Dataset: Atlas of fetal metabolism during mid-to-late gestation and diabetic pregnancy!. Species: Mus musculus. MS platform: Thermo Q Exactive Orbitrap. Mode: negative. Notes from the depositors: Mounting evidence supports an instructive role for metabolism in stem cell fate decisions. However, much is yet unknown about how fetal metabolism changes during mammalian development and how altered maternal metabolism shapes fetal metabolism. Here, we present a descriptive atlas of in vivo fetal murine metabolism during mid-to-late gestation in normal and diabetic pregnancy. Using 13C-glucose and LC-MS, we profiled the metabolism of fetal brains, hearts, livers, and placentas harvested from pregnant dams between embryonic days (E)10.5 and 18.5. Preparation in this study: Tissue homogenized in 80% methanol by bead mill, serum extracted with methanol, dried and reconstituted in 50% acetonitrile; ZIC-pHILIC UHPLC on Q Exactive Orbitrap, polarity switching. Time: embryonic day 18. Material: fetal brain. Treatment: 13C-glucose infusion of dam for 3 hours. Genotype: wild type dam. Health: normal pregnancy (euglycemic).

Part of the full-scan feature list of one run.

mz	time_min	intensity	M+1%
161.9920	10.86	1.3e4	-
345.0071	10.92	1.4e5	-
341.9970	10.92	1.0e5	37
340.9935	10.92	9.2e4	-
404.1290	10.92	5.0e4	-
182.9288	10.92	3.7e4	-
176.9344	10.92	2.8e4	-
193.0546	10.92	2.5e4	-
192.0511	10.92	2.5e4	-
366.9890	10.92	1.9e4	-
171.9990	10.92	1.7e4	-
436.9639	10.92	1.7e4	-
169.4909	10.92	1.6e4	-
220.8983	10.92	1.3e4	-
199.1321	10.92	8.5e3	-
95.0234	10.92	8.0e3	-
175.0231	10.98	1.3e5	-
339.9903	10.98	1.2e5	-
205.0337	10.98	9.0e4	-
244.0450	10.98	2.1e4	-
493.4516	10.98	1.7e4	-
139.0132	10.98	1.2e4	-
382.9506	10.98	1.2e4	-
259.9694	10.98	9.9e3	-
296.1712	10.98	8.5e3	-
503.9429	11.03	1.4e5	41
249.1438	11.03	8.0e4	-
264.9740	11.03	5.5e4	27
525.0166	11.03	4.2e4	-
128.0700	11.03	3.7e4	-
525.9232	11.03	3.2e4	-
187.1436	11.03	3.0e4	-
183.0299	11.03	3.0e4	-
252.4673	11.03	2.8e4	-
300.4565	11.03	1.8e4	-
272.9714	11.03	1.4e4	-
363.9790	11.03	1.4e4	-
362.9755	11.03	1.4e4	-
260.4737	11.09	4.7e4	24
503.9577	11.09	3.0e4	-
189.1232	11.09	2.4e4	-
286.0667	11.09	1.9e4	-
521.9539	11.09	1.9e4	-
252.9230	11.09	1.4e4	-
579.9513	11.09	1.3e4	-
623.9007	11.09	1.1e4	-
601.9207	11.09	1.1e4	-
304.0595	11.15	1.4e5	12
230.5284	11.15	7.0e4	37
370.0188	11.15	5.4e4	-
182.8955	11.15	4.5e4	-
248.0221	11.15	2.9e4	-
184.8923	11.15	1.5e4	-
338.0472	11.15	1.2e4	-
185.0554	11.15	9.6e3	-
368.9972	11.15	9.3e3	-
462.0646	11.20	1.1e5	47
105.9342	11.20	2.3e4	-
116.9812	11.20	2.3e4	-
231.5318	11.20	2.2e4	-
328.0568	11.20	2.2e4	-
251.0399	11.20	2.1e4	-
484.0465	11.20	1.9e4	-
465.0745	11.20	1.8e4	-
189.0717	11.20	1.4e4	-
376.0979	11.20	1.2e4	-
145.0126	11.20	8.0e3	-
131.0809	11.26	1.1e5	10
422.0855	11.26	7.8e4	24
432.9686	11.26	4.3e4	-
180.9506	11.26	2.2e4	-
182.9442	11.26	1.6e4	-
161.0073	11.26	1.3e4	-
298.9120	11.26	8.2e3	-
94.9913	11.32	6.2e4	-
432.1237	11.32	3.5e4	-
286.0118	11.32	3.3e4	-
152.9253	11.32	2.5e4	-
238.9090	11.32	1.8e4	-
201.9846	11.32	9.7e3	-
330.0378	11.32	9.1e3	-
320.9765	11.37	4.5e4	-
156.8932	11.37	3.5e4	-
164.8938	11.37	2.7e4	-
161.8923	11.37	2.7e4	-
316.8459	11.37	2.0e4	-
235.9522	11.37	2.0e4	-
260.8910	11.37	1.5e4	-
315.8469	11.37	1.5e4	-
312.8475	11.37	1.2e4	-
314.8461	11.37	1.0e4	-
238.8687	11.44	1.9e5	-
237.8698	11.44	1.9e5	-
234.8708	11.44	1.6e5	-
239.8700	11.44	1.1e5	-
236.8690	11.44	1.0e5	-
242.8715	11.44	1.0e5	-
118.9498	11.44	7.1e4	-
162.8917	11.44	6.3e4	-
159.8922	11.44	4.6e4	-
160.8909	11.44	4.1e4	-
158.8914	11.44	2.8e4	-
318.8465	11.44	2.7e4	-
241.8687	11.44	1.5e4	-
297.1515	11.44	1.4e4	-
184.9361	11.44	1.3e4	-
174.9162	11.44	1.3e4	-
198.9160	11.44	1.2e4	-
215.0912	11.44	8.7e3	-
302.0503	11.49	6.1e4	-
168.9892	11.55	1.4e5	-
360.9690	11.55	1.2e5	13
601.0071	11.55	4.6e4	29
382.9508	11.55	3.1e4	-
404.1290	11.55	3.0e4	-
436.9639	11.55	2.9e4	-
458.9460	11.55	2.7e4	-
622.9888	11.55	2.0e4	-
480.9281	11.55	1.5e4	-
202.9413	11.55	1.4e4	-
550.0740	11.55	1.1e4	-
582.0339	11.61	5.2e4	51
585.0441	11.61	4.0e4	-
237.0061	11.61	4.0e4	-
289.0085	11.61	2.1e4	-
187.1188	11.61	1.2e4	-
78.9574	11.67	8.2e4	-
641.9240	11.67	1.6e4	-
663.9081	11.67	1.5e4	-
220.5033	11.67	8.3e3	-
271.4716	11.73	1.2e5	23
565.9293	11.73	4.9e4	-
159.1122	11.73	4.6e4	-
196.8933	11.73	3.5e4	-
279.0715	11.73	1.8e4	-
559.9261	11.73	1.6e4	-
587.9120	11.73	1.5e4	-
199.1046	11.73	1.3e4	-
229.9527	11.73	1.0e4	-
362.0489	11.73	1.0e4	-
583.9295	11.73	9.2e3	-
619.9569	11.73	8.2e3	-
182.9297	11.79	2.8e4	-
184.9358	11.79	1.3e4	-
116.9408	11.84	1.9e4	-
272.4698	11.84	1.5e4	-
273.8898	11.84	1.4e4	-
581.9076	11.84	1.2e4	-
116.9111	11.84	1.2e4	-
195.9119	11.84	1.0e4	-
76.9897	11.84	1.0e4	-
192.9180	11.90	2.6e4	-
114.9500	11.90	1.2e4	-
95.0234	11.90	8.9e3	-
136.9604	11.96	4.2e4	-
312.0098	11.96	2.3e4	-
116.9130	11.96	2.2e4	-
216.8522	11.96	2.0e4	-
134.8929	11.96	1.8e4	-
316.8884	11.96	1.8e4	-
116.9223	11.96	1.8e4	-
307.9937	11.96	1.7e4	-
116.9307	11.96	1.6e4	-
132.9826	11.96	1.5e4	-
350.8588	11.96	1.5e4	-
485.1963	11.96	1.4e4	-
215.0458	11.96	1.4e4	-
148.9602	11.96	1.4e4	-
282.9049	11.96	1.1e4	-
240.8885	11.96	1.1e4	-
306.8958	11.96	1.0e4	-
194.9120	11.96	1.0e4	-
134.9839	11.96	9.7e3	-
251.1640	11.96	8.8e3	-
266.0092	11.96	8.6e3	-
272.8820	12.02	1.5e5	-
114.9324	12.02	1.2e5	-
323.1443	12.02	1.1e5	11
118.9252	12.02	6.9e4	-
196.9017	12.02	6.1e4	-
224.9142	12.02	4.8e4	-
176.9405	12.02	3.8e4	-
204.9117	12.02	3.7e4	-
328.9234	12.02	2.5e4	-
196.9272	12.02	1.7e4	-
294.9023	12.02	1.5e4	-
134.9714	12.02	1.3e4	-
312.9008	12.02	1.3e4	-
194.9383	12.02	1.3e4	-
314.8846	12.02	1.3e4	-
305.9927	12.02	1.2e4	-
189.9570	12.02	1.1e4	-
99.0067	12.02	1.1e4	-
72.9681	12.02	1.1e4	-
83.9925	12.02	9.0e3	-
328.8772	12.02	8.8e3	-
244.8734	12.02	8.8e3	-
143.9139	12.08	1.9e5	-
94.9913	12.08	8.7e4	-
158.9423	12.08	7.3e4	-
